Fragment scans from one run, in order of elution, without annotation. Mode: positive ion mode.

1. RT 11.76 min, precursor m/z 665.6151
647.643 1000 | 401.352 34 | 384.326 68 | 383.399 223 | 381.384 239 | 366.373 54 | 364.356 57 | 100.112 57.

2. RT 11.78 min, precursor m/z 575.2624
575.268 1000 | 116.967 12.

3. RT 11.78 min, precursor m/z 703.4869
703.497 73 | 686.625 365 | 685.631 75 | 668.618 1000 | 667.601 599 | 404.374 114 | 403.363 200 | 402.357 246 | 401.353 160 | 387.349 274 | 386.339 364 | 385.330 443 | 384.328 190 | 358.311 81.

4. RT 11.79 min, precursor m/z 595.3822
595.388 1000 | 577.577 95 | 195.038 37 | 116.967 43 | 60.084 77.

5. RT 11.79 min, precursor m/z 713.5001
713.499 81 | 696.604 106 | 695.639 1000 | 668.624 750 | 595.377 441 | 484.463 308 | 466.454 324 | 431.401 156 | 414.375 153 | 403.370 81 | 402.346 81 | 401.358 131 | 385.328 118 | 384.318 197.

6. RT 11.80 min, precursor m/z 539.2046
539.209 1000 | 506.097 177 | 418.020 53 | 328.962 95 | 284.054 350 | 284.044 220 | 283.053 263 | 283.043 87 | 282.053 417 | 281.053 351 | 224.081 78 | 149.061 96 | 147.075 63 | 147.061 143.

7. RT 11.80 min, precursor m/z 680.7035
663.653 338 | 663.625 236 | 663.455 125 | 645.644 518 | 645.616 962 | 621.630 1000 | 608.384 96 | 607.401 311 | 551.336 205 | 383.394 228 | 381.394 114 | 381.379 377 | 355.370 201 | 117.135 131.

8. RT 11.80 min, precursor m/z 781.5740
781.567 698 | 724.682 37 | 724.606 1000 | 724.546 88 | 723.612 173 | 723.575 73 | 682.666 80 | 682.642 53 | 681.664 27 | 664.662 35 | 664.631 35 | 647.678 26 | 646.627 117 | 511.326 31.

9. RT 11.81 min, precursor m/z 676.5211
676.524 104 | 659.592 206 | 658.508 1000 | 658.482 77 | 641.576 203 | 640.480 152 | 578.557 409 | 578.527 193 | 560.545 142 | 383.393 411 | 366.376 115 | 312.321 71 | 284.292 68 | 266.289 65.

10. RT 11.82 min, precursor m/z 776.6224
776.632 96 | 681.607 45 | 667.632 67 | 579.525 1000 | 403.365 52 | 328.304 32 | 327.289 672 | 313.271 115 | 299.260 90 | 109.101 27 | 74.097 22.

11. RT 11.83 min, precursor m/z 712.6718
712.665 267 | 695.556 41 | 676.607 40 | 667.674 53 | 667.606 1000 | 649.638 184 | 649.593 66 | 466.463 44 | 403.369 243 | 401.344 129 | 386.364 46 | 386.341 332 | 384.323 176 | 105.070 60.

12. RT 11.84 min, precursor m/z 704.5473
704.545 1000 | 702.357 8 | 687.630 46 | 669.618 111 | 668.640 8 | 668.603 70 | 404.365 14 | 403.357 13 | 402.358 20 | 388.347 10 | 387.336 15 | 386.338 32 | 385.334 21 | 164.093 139.

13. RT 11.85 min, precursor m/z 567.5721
549.536 1000 | 531.535 315 | 519.523 64 | 341.357 65 | 265.295 34 | 265.270 120 | 254.255 34 | 237.249 32 | 237.233 113 | 236.233 70 | 227.217 122 | 209.209 395 | 208.206 514 | 196.211 59.

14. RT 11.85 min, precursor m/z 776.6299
776.627 830 | 703.604 495 | 691.611 179 | 681.559 89 | 680.591 89 | 680.567 445 | 667.619 88 | 579.559 555 | 579.530 1000 | 383.391 67 | 381.365 100 | 355.325 288 | 327.288 907 | 74.100 80.

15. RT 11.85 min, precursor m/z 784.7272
784.723 636 | 685.661 129 | 685.620 354 | 667.606 1000 | 403.369 99 | 401.373 37 | 401.343 222 | 395.189 24 | 386.335 169 | 355.328 93 | 262.255 80 | 122.098 41 | 100.113 37.

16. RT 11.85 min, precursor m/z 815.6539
654.614 406 | 636.584 1000 | 621.620 494 | 618.543 197 | 195.035 332 | 114.126 42 | 113.110 42.

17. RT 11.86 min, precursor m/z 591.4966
591.491 1000 | 574.301 45 | 574.290 166 | 574.278 22 | 388.361 55 | 346.314 104 | 310.313 156 | 308.299 130 | 304.262 65 | 292.230 95 | 195.036 52 | 173.077 12.

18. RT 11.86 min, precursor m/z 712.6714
712.666 708 | 694.651 112 | 694.585 117 | 668.624 131 | 667.673 87 | 667.608 1000 | 649.654 183 | 645.623 118 | 403.372 203 | 401.346 202 | 386.339 365 | 384.328 248 | 383.402 87 | 105.070 39.

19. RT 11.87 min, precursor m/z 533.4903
533.486 1000 | 517.211 46 | 195.034 13 | 173.075 18 | 155.070 51 | 73.030 8.

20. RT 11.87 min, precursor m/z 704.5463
704.546 1000 | 687.633 32 | 686.622 11 | 669.617 82 | 668.606 64 | 404.367 11 | 403.362 20 | 402.356 13 | 388.347 9 | 387.341 20 | 386.334 25 | 385.330 19 | 384.328 9 | 164.093 151.

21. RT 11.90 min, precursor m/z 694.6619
677.665 111 | 677.524 222 | 676.713 222 | 676.680 1000 | 676.639 555 | 676.600 167 | 659.630 110 | 658.562 402 | 649.668 399 | 649.631 145 | 621.631 373 | 522.523 293 | 261.225 184 | 109.100 119.

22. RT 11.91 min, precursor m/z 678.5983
678.596 1000 | 661.466 100 | 661.447 142 | 619.585 48 | 566.561 15 | 549.502 61 | 549.485 46 | 291.233 77 | 276.225 32 | 89.060 6.

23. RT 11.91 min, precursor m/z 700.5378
683.612 345 | 682.595 101 | 665.590 1000 | 664.595 133 | 664.564 88 | 641.615 87 | 641.581 125 | 632.568 134 | 632.536 86 | 401.350 359 | 386.342 84 | 384.324 361 | 358.308 186 | 355.301 93.

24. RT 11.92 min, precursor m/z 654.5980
654.598 471 | 636.609 147 | 636.570 1000 | 439.373 41 | 437.344 61 | 282.283 309 | 251.099 92 | 164.073 50 | 163.086 74 | 163.077 223 | 159.077 49 | 145.069 140 | 133.060 45 | 107.050 60.

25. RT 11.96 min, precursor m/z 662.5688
662.570 1000 | 647.472 523 | 647.429 75 | 645.642 56 | 591.402 71 | 564.506 52 | 563.451 70 | 495.256 123 | 441.302 62 | 441.281 69 | 381.383 65 | 347.169 164 | 291.121 63 | 147.118 45.

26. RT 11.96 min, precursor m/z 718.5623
718.563 54 | 701.618 478 | 683.607 222 | 665.597 1000 | 401.354 318 | 384.326 384 | 355.301 39.

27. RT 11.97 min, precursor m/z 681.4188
681.418 103 | 663.638 270 | 645.628 1000 | 381.385 377 | 364.358 116 | 100.112 44.

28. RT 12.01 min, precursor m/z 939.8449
939.847 821 | 921.842 96 | 921.807 80 | 665.593 31 | 639.583 1000 | 401.353 220 | 384.321 184 | 375.338 169 | 367.311 20 | 358.306 188.

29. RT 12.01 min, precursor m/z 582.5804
582.583 696 | 564.564 1000 | 546.537 94 | 312.322 119 | 294.311 69 | 270.274 132.

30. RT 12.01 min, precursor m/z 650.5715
650.563 1000 | 632.618 28 | 632.567 140 | 591.568 54 | 591.477 81 | 538.511 52 | 388.359 82 | 384.401 49 | 383.404 38 | 310.312 59 | 309.343 39 | 277.222 28 | 109.099 23 | 100.113 39.

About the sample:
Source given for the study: unidentified soil organisms
Instrument: TripleTOF 5600
Sample: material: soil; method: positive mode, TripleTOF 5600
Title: Nitrogen deposition soil samples
